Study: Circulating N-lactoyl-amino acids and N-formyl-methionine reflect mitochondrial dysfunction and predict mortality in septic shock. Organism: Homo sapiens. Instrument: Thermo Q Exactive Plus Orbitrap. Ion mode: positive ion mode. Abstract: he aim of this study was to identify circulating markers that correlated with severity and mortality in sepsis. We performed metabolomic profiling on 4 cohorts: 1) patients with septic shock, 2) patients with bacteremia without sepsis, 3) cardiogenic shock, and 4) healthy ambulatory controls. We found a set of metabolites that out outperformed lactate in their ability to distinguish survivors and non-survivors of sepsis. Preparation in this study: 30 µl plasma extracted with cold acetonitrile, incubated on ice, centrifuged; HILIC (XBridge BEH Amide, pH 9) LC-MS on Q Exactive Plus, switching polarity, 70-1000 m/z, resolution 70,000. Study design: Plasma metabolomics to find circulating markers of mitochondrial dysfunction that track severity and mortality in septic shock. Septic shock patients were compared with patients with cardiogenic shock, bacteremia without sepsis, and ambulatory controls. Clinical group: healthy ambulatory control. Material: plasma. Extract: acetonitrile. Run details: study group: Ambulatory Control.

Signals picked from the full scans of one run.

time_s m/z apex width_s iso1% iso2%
394 546.750 7.7e4 5 - -
394 285.119 7.1e4 7 - -
394 644.717 6.9e4 5 - -
394 99.067 6.5e4 15 - -
394 238.092 6.4e4 7 - -
394 214.032 6.1e4 6 - -
394 363.224 5.7e4 7 - -
394 89.035 5.2e4 7 - -
394 420.793 5.2e4 5 - -
394 518.760 5.2e4 5 - -
394 120.056 5.0e4 15 - -
394 568.732 5.0e4 5 - -
394 76.039 4.9e4 15 - -
394 286.866 4.9e4 5 - -
394 126.055 4.5e4 16 - -
394 576.947 4.4e4 5 - -
394 101.035 4.3e4 14 - -
394 696.896 3.7e4 5 - -
394 590.714 3.7e4 5 - -
394 194.102 3.6e4 11 - -
394 666.699 3.6e4 5 - -
394 262.176 3.6e4 5 - -
394 166.086 3.5e4 14 - -
394 279.102 3.3e4 12 - -
394 327.008 3.1e4 15 - -
394 112.076 3.1e4 15 - -
394 154.061 3.0e4 14 - -
394 120.081 3.0e4 15 - -
394 243.134 3.0e4 6 - -
395 143.118 4.2e5 10 8 -
395 180.894 2.0e5 7 - -
395 346.844 7.6e4 7 - -
395 322.825 7.5e4 7 - -
395 409.154 5.9e4 5 - -
395 89.071 3.7e4 17 - -
396 122.081 6.0e5 16 - -
396 204.913 3.1e5 9 - -
396 75.055 2.6e5 16 - -
396 270.885 1.4e5 9 - -
396 286.916 1.4e5 9 - -
396 220.887 5.3e4 7 - -
396 112.051 4.5e4 17 - -
396 412.816 4.3e4 7 - -
396 286.859 3.3e4 7 - -
398 169.058 4.8e5 5 - -
398 162.076 2.4e5 7 - -
398 241.130 2.1e5 4 - -
398 180.088 1.7e5 5 - -
398 365.174 8.5e4 7 - -
398 204.111 7.7e4 5 - -
399 80.049 4.0e5 31 - -
399 101.071 3.0e5 13 - -
399 157.061 1.9e5 17 - -
399 73.076 8.5e4 20 - -
399 130.159 5.5e4 17 - -
400 143.081 5.2e5 7 - -
400 88.039 3.6e5 5 - -
400 78.768 3.3e5 13 - -
400 205.082 2.7e5 13 - -
400 145.097 2.0e5 8 - -
400 127.050 2.0e5 19 - -
401 915.226 9.1e5 6 46 -
401 75.947 4.2e5 8 - -
401 74.060 3.1e5 23 - -
401 217.082 2.5e5 5 - -
401 134.045 2.3e5 8 - -
401 429.012 2.0e5 9 - -
401 236.089 2.0e5 7 - -
401 162.064 1.6e5 5 - -
401 81.045 1.5e5 92 - -
402 88.039 9.2e5 5 - -
402 86.060 8.5e5 5 - -
402 77.800 4.4e5 5 - -
402 627.127 4.3e5 6 - -
402 328.081 4.2e5 7 - -
402 146.044 4.1e5 6 - -
402 507.055 4.1e5 8 60 -
402 175.031 4.0e5 7 - -
402 376.064 3.9e5 7 - -
402 73.399 2.5e5 5 - -
402 394.053 2.1e5 8 - -
402 101.047 1.9e5 7 - -
402 124.037 1.7e5 15 - -
402 75.945 1.7e5 9 - -
402 203.103 1.7e5 10 - -
403 73.273 8.9e5 8 - -
403 665.074 8.1e5 7 21 -
403 166.026 7.3e5 6 - -
403 331.547 6.0e5 6 - -
403 498.060 5.8e5 5 - -
403 661.582 5.7e5 5 - -
403 334.041 4.4e5 7 - -
403 339.036 4.3e5 8 - -
403 307.114 4.0e5 6 - -
403 390.082 3.8e5 5 - -
403 82.759 3.4e5 7 - -
403 85.076 2.1e5 12 - -
403 73.524 2.0e5 7 - -
403 158.092 1.8e5 10 - -
403 70.065 1.6e5 7 - -
403 140.002 1.5e5 7 - -
403 97.076 1.3e5 18 - -
405 371.075 8.7e5 7 - -
405 683.064 4.0e5 12 - -
405 83.060 3.6e5 12 - -
405 369.001 3.3e5 12 - -
405 349.017 3.0e5 19 - -
405 176.055 2.7e5 5 - -
406 113.071 1.9e5 24 - -
406 181.028 1.4e5 6 - -
408 72.081 1.4e5 30 - -
408 523.071 8.8e4 7 - -
408 250.111 6.6e4 11 - -
408 98.071 6.5e4 74 - -
408 279.159 5.4e4 16 - -
409 315.105 4.0e5 8 - -
409 122.081 3.9e5 5 - -
409 393.057 3.1e5 8 - -
409 667.099 3.1e5 10 - -
409 315.050 2.5e5 6 - -
409 75.055 2.5e5 6 - -
409 315.115 1.8e5 6 - -
409 93.065 1.6e5 47 - -
409 162.076 1.4e5 27 - -
409 337.143 1.3e5 20 - -
409 182.081 1.1e5 11 - -
409 351.013 9.9e4 11 - -
409 346.020 9.2e4 12 - -
409 997.136 8.9e4 6 - -
409 106.050 7.5e4 20 - -
409 309.093 7.4e4 5 - -
409 204.123 6.3e4 16 - -
409 976.156 5.8e4 5 - -
409 109.060 5.7e4 26 - -
409 263.124 4.4e4 11 - -
409 178.035 3.9e4 101 - -
410 114.066 2.4e5 5 - -
410 203.139 2.1e5 12 - -
410 149.023 1.7e5 125 - -
410 166.086 7.1e4 11 - -
410 76.076 4.6e4 19 - -
410 392.288 3.6e4 15 - -
411 375.008 5.9e5 14 8 -
411 451.203 2.0e5 7 15 -
411 629.153 1.7e5 10 - -
411 215.016 1.1e5 11 - -
411 407.214 1.1e5 7 - -
411 256.300 1.0e5 209 - -
411 390.982 9.5e4 13 - -
411 148.060 8.6e4 13 - -
411 409.104 7.2e4 5 - -
411 363.224 5.9e4 5 - -
411 782.569 5.8e4 11 - -
411 160.133 5.3e4 11 - -
411 263.170 5.0e4 6 - -
411 545.053 4.6e4 8 - -
411 435.029 4.0e4 14 - -
411 152.101 4.0e4 24 - -
411 290.269 3.4e4 252 - -
411 786.599 3.4e4 12 - -
413 282.058 8.4e5 7 10 9
413 177.087 8.0e5 25 7 -
413 473.149 2.8e5 5 - -
413 396.990 2.2e5 12 - -
413 176.103 2.2e5 19 - -
413 124.087 1.9e5 72 - -
413 323.181 1.7e5 7 - -
413 157.061 1.5e5 38 - -
413 329.201 1.4e5 6 - -
413 132.085 1.2e5 16 - -
413 351.188 1.2e5 7 - -
413 451.167 1.1e5 5 - -
413 689.082 1.1e5 11 - -
413 132.102 1.1e5 27 - -
413 357.208 1.1e5 6 - -
413 403.084 1.0e5 7 - -
413 353.036 1.0e5 15 - -
413 73.076 9.2e4 38 - -
413 348.070 8.7e4 19 - -
413 171.076 8.7e4 20 - -
413 457.010 7.8e4 11 - -
413 163.116 6.6e4 19 - -
413 651.134 6.6e4 8 - -
413 478.992 6.1e4 14 - -
413 133.061 5.8e4 37 - -
413 227.064 5.8e4 10 - -
413 198.037 5.8e4 11 - -
413 174.087 5.7e4 21 - -
413 727.028 5.4e4 10 - -
413 302.020 4.9e4 13 - -
413 370.999 4.4e4 17 - -
413 202.082 4.3e4 8 - -
413 144.077 4.3e4 10 - -
413 154.061 4.0e4 55 - -
413 214.032 4.0e4 68 - -
413 318.129 4.0e4 17 - -
413 260.160 3.7e4 8 - -
413 263.087 3.6e4 6 - -
413 160.080 3.3e4 12 - -
413 810.598 3.1e4 11 - -
413 100.087 3.0e4 12 - -
414 84.044 6.7e5 59 6 -
414 257.074 3.7e5 10 8 -
414 104.992 2.9e5 70 - -
414 419.177 1.4e5 11 - -
414 211.069 1.2e5 10 - -
414 484.116 9.8e4 6 - -
414 351.213 9.1e4 5 - -
414 145.061 8.0e4 7 - -
414 375.188 7.9e4 5 - -
414 711.063 6.3e4 11 - -
414 273.049 4.4e4 6 - -
414 171.090 4.2e4 22 - -
414 271.090 4.2e4 9 - -
414 733.045 4.1e4 8 - -
414 315.262 4.0e4 5 - -
414 108.056 4.0e4 71 - -
414 146.092 4.0e4 19 - -
414 161.038 3.8e4 7 - -
414 451.005 3.5e4 17 - -
415 132.077 6.7e5 28 - -
415 342.188 4.6e5 6 - -
415 359.043 4.4e5 24 10 -
415 317.056 2.9e5 310 15 -
415 381.025 1.7e5 36 - -
415 135.096 1.5e5 31 - -
415 359.124 1.4e5 67 - -
415 90.055 1.2e5 57 - -
415 278.161 1.1e5 11 - -
415 450.158 7.8e4 5 - -
415 357.233 7.2e4 6 - -
415 104.107 6.7e4 49 - -
415 511.163 6.3e4 9 - -
415 281.048 6.3e4 47 - -
415 320.035 6.2e4 9 - -
415 224.095 5.9e4 71 - -
415 153.158 5.4e4 22 - -
415 217.130 5.2e4 6 - -
415 336.009 5.2e4 9 - -
415 146.118 5.0e4 29 - -
415 412.964 4.8e4 16 - -
415 375.018 4.6e4 35 - -
415 158.081 4.6e4 46 - -
415 103.050 4.4e4 27 - -
415 289.071 4.3e4 54 - -
415 436.983 4.2e4 11 - -
415 673.117 4.2e4 14 - -
415 260.074 3.9e4 14 - -
415 441.146 3.8e4 5 - -
415 263.056 3.7e4 24 - -
415 472.986 3.7e4 15 - -
415 227.043 3.2e4 6 - -
415 330.098 3.0e4 22 - -
415 334.137 3.0e4 23 - -
416 300.167 1.7e5 10 - -
416 277.139 6.8e4 10 - -
416 129.102 6.6e4 22 - -
416 283.160 5.0e4 9 - -
416 325.113 4.8e4 6 - -
416 324.149 3.6e4 16 - -
416 261.077 3.2e4 43 - -
418 527.158 1.6e5 7 - -
418 232.140 1.0e5 7 - -
418 522.203 9.1e4 9 26 -
419 331.147 5.4e5 11 12 -
419 347.121 3.1e5 10 12 -
419 315.070 2.6e5 9 - -
419 353.141 2.3e5 11 - -
419 317.132 2.1e5 9 - -
419 323.152 1.7e5 9 - -
419 333.106 1.2e5 9 - -
419 543.132 1.1e5 7 - -
419 339.126 8.9e4 9 - -
419 198.085 8.8e4 31 - -
419 218.150 6.5e4 6 - -
419 151.048 6.1e4 24 - -
419 156.070 4.6e4 10 - -
419 262.151 4.5e4 8 - -
419 139.050 4.0e4 271 - -
419 199.069 3.9e4 18 - -
419 155.043 3.9e4 33 - -
419 494.967 3.4e4 33 - -
419 203.053 3.2e4 51 - -
419 336.164 3.1e4 8 - -
420 169.058 3.7e5 32 - -
420 185.032 1.6e5 31 - -
420 347.017 9.6e4 31 - -
420 194.033 7.3e4 27 - -
420 403.007 7.2e4 22 - -
420 332.193 5.4e4 8 - -
420 239.139 4.5e4 8 - -
420 152.032 3.0e4 35 - -
421 247.140 1.2e5 8 - -
421 157.074 6.5e4 35 - -
421 219.134 6.0e4 9 - -
421 255.047 3.0e4 21 - -
423 147.113 3.1e5 37 7 -
423 291.155 2.8e5 8 14 -
423 297.175 2.2e5 8 - -
423 314.182 1.0e5 8 - -
423 255.134 5.9e4 8 - -
423 119.082 5.2e4 45 - -
424 278.987 5.1e5 10 7 11
424 84.081 8.8e4 13 - -
424 214.059 6.6e4 23 - -
424 246.145 5.4e4 8 - -
424 156.070 4.0e4 32 - -
424 156.071 3.7e4 9 - -
424 120.011 3.6e4 55 - -
424 571.069 3.2e4 9 - -
424 248.151 3.0e4 6 - -
425 284.995 3.2e5 25 7 8
425 306.977 1.6e5 25 - -
425 304.162 9.6e4 8 - -
425 300.969 4.4e4 25 - -
425 346.970 4.4e4 25 - -
425 151.984 3.3e4 9 - -
425 599.068 3.1e4 13 - -
425 193.010 3.1e4 18 - -
425 593.050 3.0e4 13 - -
427 229.088 1.7e5 9 17 -
427 322.077 3.6e4 6 - -
428 196.010 6.5e4 22 - -
428 457.168 4.2e4 8 - -
428 501.199 3.6e4 52 - -
428 322.951 3.2e4 25 - -
429 233.150 2.6e5 7 - -
429 178.059 2.1e5 44 - -
429 142.026 3.2e4 68 - -
430 225.123 5.5e5 8 13 3
430 226.116 2.2e5 12 9 -
430 242.090 1.5e5 12 - -
430 204.134 1.1e5 12 - -
430 211.108 7.3e4 7 - -
433 302.135 1.5e5 16 16 -
436 370.074 9.8e4 16 - -
437 136.062 1.3e5 82 - -
437 318.177 5.5e4 8 - -
437 142.939 5.4e4 70 - -
437 186.995 4.2e4 69 - -
437 288.087 3.3e4 68 - -
438 206.055 1.1e5 16 - -
438 430.162 7.5e4 65 - -
438 375.098 6.7e4 64 - -
438 386.124 3.7e4 66 - -
440 427.095 2.5e5 12 14 9
440 168.946 1.8e5 65 - -
440 449.077 1.1e5 14 13 -
440 250.892 7.8e4 60 - -
440 493.041 3.1e4 9 - -
441 184.073 9.1e5 17 5 -
441 122.081 8.3e5 68 - -
441 184.920 7.0e4 65 - -
441 471.059 6.5e4 11 - -
441 232.141 5.3e4 8 - -
441 262.051 3.7e4 16 - -
441 239.001 3.7e4 61 - -
441 222.029 3.0e4 12 - -
442 304.162 7.5e5 8 12 -
442 226.988 7.3e4 65 - -
442 259.140 5.5e4 18 - -
442 446.135 3.9e4 39 - -
444 144.928 5.6e5 65 - -
444 234.918 1.9e5 61 - -
444 274.910 7.0e4 60 - -
444 290.146 5.7e4 11 - -
444 272.172 5.6e4 12 - -
444 146.926 4.4e4 64 - -
444 279.155 3.8e4 11 - -
444 316.921 3.6e4 51 - -
444 280.962 3.0e4 60 - -
445 268.915 4.1e4 53 - -
447 276.155 1.5e5 11 12 -
447 262.140 4.5e4 11 - -
449 100.112 2.0e5 77 - -
449 184.108 1.0e5 13 - -
449 250.949 6.9e4 63 - -
449 78.956 6.1e4 71 - -
449 298.137 3.6e4 12 - -
450 160.901 6.2e4 68 - -
450 203.139 5.2e4 13 - -
451 689.211 5.2e4 8 - -
453 188.116 8.2e4 7 17 -
453 375.224 6.4e4 7 - -
453 172.108 4.6e4 12 - -
457 75.055 3.5e5 70 - -
457 204.148 1.9e5 11 - -
457 158.129 1.0e5 12 - -
458 186.912 1.7e5 54 - -
458 236.998 1.5e5 70 - -
458 399.144 1.2e5 17 17 -
458 164.921 8.6e4 68 - -
458 258.980 7.1e4 68 - -
458 242.878 3.3e4 46 - -
459 242.642 1.8e5 9 20 -
459 457.021 3.6e4 46 - -
462 226.904 7.3e4 53 - -
462 216.146 4.3e4 11 - -
471 174.124 6.1e5 12 - -
474 164.930 5.6e5 47 - -
